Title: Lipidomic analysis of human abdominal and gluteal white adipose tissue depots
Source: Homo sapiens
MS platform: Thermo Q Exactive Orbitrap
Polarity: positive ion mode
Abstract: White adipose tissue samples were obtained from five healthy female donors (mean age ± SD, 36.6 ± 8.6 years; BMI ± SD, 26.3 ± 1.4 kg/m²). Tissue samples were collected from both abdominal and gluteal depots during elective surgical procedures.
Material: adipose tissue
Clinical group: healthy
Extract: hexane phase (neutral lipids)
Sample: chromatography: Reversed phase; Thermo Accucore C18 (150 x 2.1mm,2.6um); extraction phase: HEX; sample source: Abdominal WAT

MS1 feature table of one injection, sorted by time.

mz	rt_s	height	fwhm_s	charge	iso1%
429.241	1942	7.1e5	298	1	29
410.857	1942	5.7e5	419	-	-
422.883	1942	5.5e5	280	-	-
415.274	1942	3.4e5	427	-	-
521.383	1942	2.7e5	488	-	-
886.767	1942	1.3e5	162	-	-
450.897	1942	1.1e5	192	-	-
271.116	1942	7.9e4	72	-	-
362.226	1942	7.7e4	40	-	-
425.216	1944	3.5e5	470	-	-
685.437	1944	2.4e5	413	-	-
348.991	1944	2.2e5	372	-	-
489.877	1944	1.0e5	154	-	-
497.832	1944	8.7e4	32	-	-
352.985	1944	8.2e4	61	-	-
336.239	1944	7.9e4	53	-	-
903.755	1944	7.8e4	40	-	-
565.820	1947	9.1e4	16	-	-
453.399	1947	7.3e4	16	-	-
437.876	1950	3.6e5	473	-	-
505.864	1950	3.0e5	435	-	-
573.852	1950	2.6e5	272	-	-
385.155	1950	1.9e5	405	-	-
439.151	1950	1.1e5	16	-	-
575.848	1950	9.4e4	88	-	-
335.126	1952	1.7e6	422	1	21
343.296	1952	2.9e5	536	-	-
641.839	1952	2.6e5	218	-	-
709.826	1952	2.1e5	210	-	-
777.814	1952	1.6e5	213	-	-
845.801	1952	1.2e5	160	-	-
913.787	1952	1.1e5	13	-	-
258.137	1952	1.1e5	181	-	-
862.751	1952	1.0e5	290	-	-
371.328	1952	7.8e4	21	-	-
304.300	1955	1.7e6	584	1	25
326.379	1955	1.5e6	647	-	-
488.874	1955	1.5e6	250	-	-
556.861	1955	1.3e6	218	-	-
624.849	1955	1.0e6	194	1	9
447.905	1955	9.8e5	35	-	-
692.836	1955	9.4e5	128	-	-
760.824	1955	8.2e5	45	1	15
515.893	1955	8.1e5	21	-	-
379.917	1955	6.1e5	32	-	-
828.811	1955	6.1e5	16	-	-
299.111	1955	5.1e5	315	-	-
259.133	1955	4.7e5	475	-	-
490.871	1955	4.1e5	269	-	-
964.785	1955	3.9e5	13	-	-
558.858	1955	3.9e5	210	-	-
332.332	1955	3.4e5	578	-	-
1032.773	1955	3.0e5	13	-	-
694.834	1955	2.8e5	101	-	-
340.358	1955	2.8e5	523	-	-
417.346	1955	2.4e5	35	-	-
830.809	1955	2.4e5	16	-	-
311.930	1955	2.2e5	288	-	-
342.374	1955	1.7e5	483	-	-
271.189	1955	1.4e5	304	-	-
493.123	1955	9.3e4	13	-	-
866.778	1955	8.0e4	19	-	-
804.846	1958	1.6e6	8	-	-
736.859	1958	1.5e6	8	-	-
1110.790	1958	1.5e6	11	-	-
872.833	1958	1.2e6	8	-	-
256.963	1958	9.6e5	16	-	-
1178.778	1958	9.6e5	8	-	-
270.978	1958	8.7e5	43	-	-
668.872	1958	8.6e5	11	-	-
940.821	1958	8.5e5	8	-	-
583.880	1958	7.6e5	16	-	-
423.200	1958	7.4e5	128	1	19
273.168	1958	7.1e5	27	-	-
451.231	1958	6.4e5	202	1	24
1008.809	1958	6.3e5	8	-	-
651.868	1958	5.8e5	16	-	-
460.925	1958	5.8e5	13	-	-
719.855	1958	5.6e5	13	-	-
528.913	1958	4.9e5	13	-	-
896.799	1958	4.9e5	13	-	-
787.843	1958	4.2e5	13	-	-
855.830	1958	4.2e5	13	-	-
474.941	1958	4.1e5	13	-	-
596.900	1958	4.1e5	13	-	-
365.278	1958	3.5e5	13	-	-
365.106	1958	3.3e5	13	-	-
923.817	1958	3.0e5	11	-	-
991.805	1958	3.0e5	11	-	-
732.875	1958	2.9e5	11	-	-
392.938	1958	2.8e5	13	-	-
542.929	1958	2.7e5	13	-	-
678.903	1958	2.7e5	8	-	-
610.916	1958	2.7e5	13	-	-
800.863	1958	2.6e5	11	-	-
406.953	1958	2.5e5	13	-	-
1059.793	1958	2.2e5	11	-	-
304.155	1958	2.1e5	386	-	-
1100.761	1958	2.1e5	11	-	-
868.853	1958	2.0e5	11	-	-
261.111	1958	1.9e5	93	-	-
257.137	1958	1.8e5	45	-	-
479.263	1958	1.6e5	40	-	-
651.336	1958	1.6e5	213	-	-
294.241	1958	1.5e5	202	-	-
457.277	1958	1.1e5	35	-	-
319.225	1958	1.0e5	253	-	-
289.178	1958	1.0e5	285	-	-
623.305	1958	9.7e4	35	-	-
446.889	1960	1.3e6	11	-	-
378.901	1960	8.7e5	11	-	-
514.877	1960	8.5e5	11	-	-
582.864	1960	6.3e5	11	-	-
650.851	1960	5.7e5	11	-	-
718.839	1960	4.9e5	11	-	-
351.100	1960	4.6e5	24	-	-
786.826	1960	4.5e5	11	-	-
664.888	1960	3.3e5	13	-	-
922.802	1960	3.1e5	8	-	-
854.814	1960	2.6e5	13	-	-
807.824	1960	2.1e5	11	-	-
739.836	1960	1.7e5	11	-	-
841.818	1960	1.7e5	11	-	-
317.116	1960	1.6e5	43	-	-
773.830	1960	1.5e5	11	-	-
315.179	1960	1.5e5	19	-	-
261.131	1960	1.1e5	21	-	-
331.210	1960	9.3e4	19	-	-
300.896	1963	1.4e6	16	-	-
368.884	1963	1.2e6	16	-	-
436.871	1963	1.2e6	16	-	-
504.859	1963	9.9e5	13	-	-
572.847	1963	6.7e5	16	-	-
640.834	1963	6.5e5	13	-	-
708.822	1963	5.2e5	13	-	-
776.809	1963	4.9e5	13	-	-
844.796	1963	3.8e5	13	-	-
272.945	1963	3.4e5	27	-	-
912.783	1963	2.6e5	13	-	-
399.179	1963	2.1e5	19	-	-
316.870	1963	1.3e5	19	-	-
384.858	1963	1.2e5	16	-	-
520.833	1963	1.2e5	13	-	-
452.846	1963	1.1e5	19	-	-
255.220	1963	9.7e4	13	-	-
346.010	1963	9.1e4	16	-	-
724.796	1963	7.8e4	11	-	-
476.908	1965	1.8e5	21	-	-
612.883	1965	1.3e5	19	-	-
292.172	1965	1.2e5	19	-	-
816.846	1965	1.0e5	11	-	-
258.111	1965	7.6e4	11	-	-
408.921	1968	2.3e5	21	-	-
544.896	1968	1.7e5	21	-	-
340.930	1968	1.6e5	170	-	-
680.871	1968	1.2e5	11	-	-
714.779	1968	1.1e5	13	-	-
314.098	1968	1.0e5	11	-	-
782.768	1968	9.5e4	11	-	-
252.160	1968	8.6e4	38	-	-
918.741	1968	6.8e4	11	-	-
252.124	1968	5.6e4	38	-	-
442.828	1971	2.3e5	19	-	-
510.816	1971	2.0e5	16	-	-
578.804	1971	1.6e5	16	-	-
646.790	1971	1.2e5	13	-	-
482.865	1971	1.1e5	16	-	-
550.853	1971	1.1e5	16	-	-
618.841	1971	7.8e4	13	-	-
647.211	1971	7.4e4	27	-	-
638.206	1971	6.2e4	33	-	-
611.790	1971	5.5e4	22	-	-
453.862	1971	5.4e4	16	-	-
306.853	1973	4.2e5	19	-	-
374.840	1973	2.6e5	16	-	-
414.878	1973	1.5e5	19	-	-
346.889	1973	1.4e5	24	-	-
254.139	1973	1.1e5	52	-	-
560.873	1973	9.8e4	27	-	-
448.785	1973	8.8e4	13	-	-
516.773	1973	7.6e4	13	-	-
620.595	1973	6.9e4	16	-	-
702.805	1973	6.7e4	11	-	-
673.627	1973	6.7e4	22	-	-
586.208	1973	5.9e4	70	-	-
699.842	1973	5.5e4	46	-	-
629.599	1973	5.4e4	19	-	-
655.615	1973	5.3e4	19	-	-
317.886	1973	5.2e4	13	-	-
629.401	1973	5.0e4	27	-	-
682.632	1973	4.9e4	27	-	-
837.775	1973	4.7e4	62	-	-
284.871	1976	3.0e5	22	-	-
424.898	1976	2.0e5	22	-	-
498.842	1976	1.5e5	22	-	-
492.886	1976	1.4e5	19	-	-
404.820	1976	1.4e5	19	-	-
566.830	1976	1.3e5	13	-	-
426.802	1976	1.2e5	16	-	-
634.818	1976	9.6e4	13	-	-
664.822	1976	8.1e4	22	-	-
647.011	1976	7.5e4	27	-	-
615.726	1976	7.4e4	36	-	-
664.621	1976	7.2e4	27	-	-
572.787	1976	7.1e4	14	-	-
600.883	1976	7.0e4	49	3	68
652.247	1976	6.5e4	38	2	80
488.822	1976	6.2e4	13	-	-
682.432	1976	6.0e4	30	-	-
656.016	1976	5.8e4	30	-	-
322.827	1976	5.6e4	19	-	-
640.774	1976	5.3e4	13	-	-
637.405	1976	5.2e4	36	3	147
826.268	1976	5.2e4	24	-	-
848.281	1976	4.4e4	16	-	-
859.538	1976	4.1e4	25	-	-
586.040	1976	4.1e4	27	3	148
262.889	1979	2.4e5	27	-	-
430.855	1979	2.1e5	22	-	-
278.902	1979	1.6e5	24	-	-
436.811	1979	1.4e5	22	-	-
382.838	1979	1.2e5	22	-	-
352.846	1979	1.1e5	22	-	-
504.799	1979	9.4e4	16	-	-
717.654	1979	7.2e4	38	-	-
593.546	1979	7.2e4	35	3	82
608.221	1979	6.8e4	46	3	75
630.234	1979	6.7e4	81	-	-
420.835	1979	6.7e4	16	-	-
691.237	1979	6.5e4	38	-	-
544.836	1979	6.4e4	22	-	-
330.864	1979	6.1e4	22	-	-
700.043	1979	5.8e4	46	-	-
578.870	1979	5.7e4	49	-	-
726.258	1979	5.5e4	57	-	-
673.427	1979	5.0e4	46	-	-
579.037	1979	4.8e4	46	-	-
538.879	1979	4.8e4	14	-	-
709.048	1979	4.7e4	11	-	-
691.438	1979	4.6e4	19	-	-
571.700	1979	4.4e4	19	-	-
673.226	1979	4.0e4	13	-	-
673.828	1979	3.6e4	11	-	-
531.410	1979	3.6e4	33	-	-
416.319	1979	3.5e4	27	-	-
368.823	1982	2.0e5	30	-	-
476.849	1982	8.3e4	27	-	-
630.401	1982	7.6e4	87	-	-
622.897	1982	7.5e4	49	-	-
470.892	1982	7.4e4	25	-	-
593.379	1982	6.1e4	25	3	109
708.647	1982	5.9e4	44	-	-
615.559	1982	5.7e4	89	3	91
637.906	1982	5.7e4	73	-	-
628.801	1982	5.4e4	25	-	-
510.755	1982	5.1e4	14	-	-
270.972	1982	4.8e4	22	-	-
717.453	1982	4.6e4	41	-	-
892.559	1982	4.0e4	14	-	-
550.793	1982	3.9e4	14	-	-
622.844	1982	3.1e4	14	-	-
402.904	1984	1.0e5	60	-	-
735.063	1984	6.1e4	52	-	-
601.051	1984	5.8e4	49	-	-
571.533	1984	4.8e4	19	-	-
634.758	1984	3.7e4	14	-	-
540.735	1984	3.6e4	14	-	-
519.410	1984	3.3e4	57	-	-
447.845	1984	3.1e4	16	-	-
346.841	1987	1.1e5	44	-	-
420.785	1987	8.1e4	30	-	-
408.861	1987	7.5e4	30	-	-
398.803	1987	6.4e4	33	-	-
498.782	1987	5.7e4	57	-	-
566.770	1987	5.6e4	27	-	-
870.545	1987	4.1e4	19	-	-
414.818	1987	4.0e4	16	-	-
761.479	1987	3.8e4	25	-	-
310.853	1987	3.6e4	25	-	-
690.771	1987	3.4e4	38	-	-
667.257	1987	3.4e4	49	-	-
518.752	1987	3.1e4	11	-	-
430.794	1990	1.1e5	68	-	-
645.077	1990	7.4e4	52	-	-
338.912	1990	5.4e4	65	-	-
726.459	1990	4.3e4	54	-	-
381.899	1990	4.0e4	33	-	-
622.729	1990	3.8e4	25	3	174
400.930	1990	3.7e4	25	-	-
341.862	1990	3.4e4	27	-	-
334.916	1993	1.1e5	79	-	-
326.986	1993	5.3e4	70	-	-
691.037	1993	5.3e4	60	-	-
752.875	1993	4.0e4	38	-	-
403.833	1995	5.9e4	54	-	-
735.264	1995	4.8e4	44	-	-
538.818	1995	4.7e4	57	-	-
606.804	1995	4.0e4	76	-	-
761.680	1995	3.7e4	41	-	-
623.231	1998	5.5e4	84	-	-
708.848	1998	5.1e4	49	-	-
313.911	1998	4.3e4	41	-	-
376.821	1998	3.4e4	27	-	-
300.025	2001	7.0e4	60	-	-
744.069	2001	5.7e4	73	-	-
307.955	2001	5.5e4	57	-	-
486.809	2001	4.3e4	76	-	-
284.939	2001	4.2e4	60	-	-
280.994	2001	3.9e4	38	-	-
743.869	2001	3.9e4	33	-	-
628.740	2001	3.6e4	30	-	-
266.928	2001	3.3e4	51	-	-
316.929	2001	2.8e4	22	-	-
464.875	2004	7.8e4	68	-	-
348.920	2004	5.4e4	92	-	-
456.944	2004	4.9e4	54	-	-
532.863	2004	4.8e4	68	-	-
357.956	2004	3.8e4	57	-	-
696.440	2004	3.3e4	27	-	-
313.202	2004	3.2e4	60	-	-
600.789	2004	3.2e4	22	-	-
264.967	2004	2.7e4	16	-	-
252.204	2004	2.6e4	25	-	-
376.872	2006	4.3e4	46	-	-
370.916	2006	3.7e4	78	-	-
316.249	2006	3.1e4	35	-	-
503.415	2006	2.9e4	41	-	-
437.914	2006	2.8e4	19	-	-
388.270	2006	2.8e4	27	-	-
272.186	2006	2.6e4	33	-	-
292.943	2009	6.0e4	52	-	-
315.909	2009	3.3e4	41	-	-
339.254	2009	3.2e4	38	-	-
528.392	2009	3.2e4	52	-	-
348.933	2012	5.3e4	78	-	-
546.866	2012	4.0e4	57	-	-
458.349	2012	3.3e4	57	-	-
594.833	2012	3.0e4	30	-	-
530.372	2012	2.5e4	19	-	-
684.754	2014	4.1e4	35	-	-
436.930	2014	3.7e4	35	-	-
347.899	2014	3.6e4	70	-	-
560.418	2014	2.4e4	27	-	-
325.918	2017	3.3e4	41	-	-
527.835	2017	3.1e4	43	-	-
459.848	2020	4.0e4	54	-	-
279.033	2020	3.7e4	62	-	-
608.054	2020	3.5e4	22	-	-
292.986	2020	3.3e4	59	-	-
616.767	2020	3.2e4	35	-	-
514.376	2020	3.2e4	16	-	-
640.517	2020	3.1e4	48	-	-
504.355	2020	3.1e4	38	-	-
335.033	2020	3.0e4	33	-	-
542.823	2022	4.4e4	70	-	-
445.961	2022	4.1e4	67	-	-
614.504	2025	3.0e4	92	-	-
273.134	2025	2.6e4	16	-	-
542.408	2028	3.3e4	52	-	-
376.271	2028	3.3e4	65	-	-
358.296	2028	2.8e4	40	-	-
351.897	2028	2.7e4	48	-	-
288.181	2028	2.6e4	56	-	-
318.192	2028	2.3e4	27	-	-
873.777	2031	3.2e4	27	-	-
311.186	2031	3.2e4	59	-	-
285.170	2031	3.0e4	51	-	-
643.535	2031	2.6e4	40	-	-
252.117	2031	2.6e4	32	-	-
678.798	2033	4.0e4	62	-	-
390.250	2033	2.5e4	19	-	-
618.350	2036	2.8e4	46	-	-
360.312	2039	2.8e4	16	-	-
560.418	2044	3.3e4	19	-	-
388.270	2044	2.9e4	19	-	-
332.207	2044	2.7e4	21	-	-
337.236	2047	3.6e4	78	-	-
470.822	2047	3.5e4	53	-	-
818.576	2049	2.9e4	56	-	-
284.223	2052	2.9e4	38	-	-
452.235	2052	2.3e4	16	-	-
372.312	2055	3.1e4	21	-	-
416.302	2055	2.7e4	32	-	-
440.319	2057	4.3e4	86	-	-
557.368	2057	3.0e4	19	-	-
314.233	2057	2.8e4	30	-	-
637.404	2060	3.5e4	45	-	-
381.263	2060	3.0e4	32	-	-
424.203	2060	2.7e4	35	-	-
363.831	2063	2.9e4	13	-	-
293.174	2063	2.8e4	29	-	-
496.824	2063	2.7e4	24	-	-
622.844	2065	2.8e4	38	-	-
528.392	2068	3.0e4	32	-	-
517.395	2068	2.7e4	22	-	-
371.316	2071	3.1e4	40	-	-
433.898	2073	3.2e4	94	-	-
332.207	2073	2.9e4	21	-	-
865.771	2073	2.7e4	24	-	-
396.368	2076	3.6e4	78	-	-
310.853	2079	2.9e4	32	-	-
530.372	2084	3.4e4	24	-	-
388.270	2084	2.8e4	29	-	-
331.003	2087	3.5e4	16	-	-
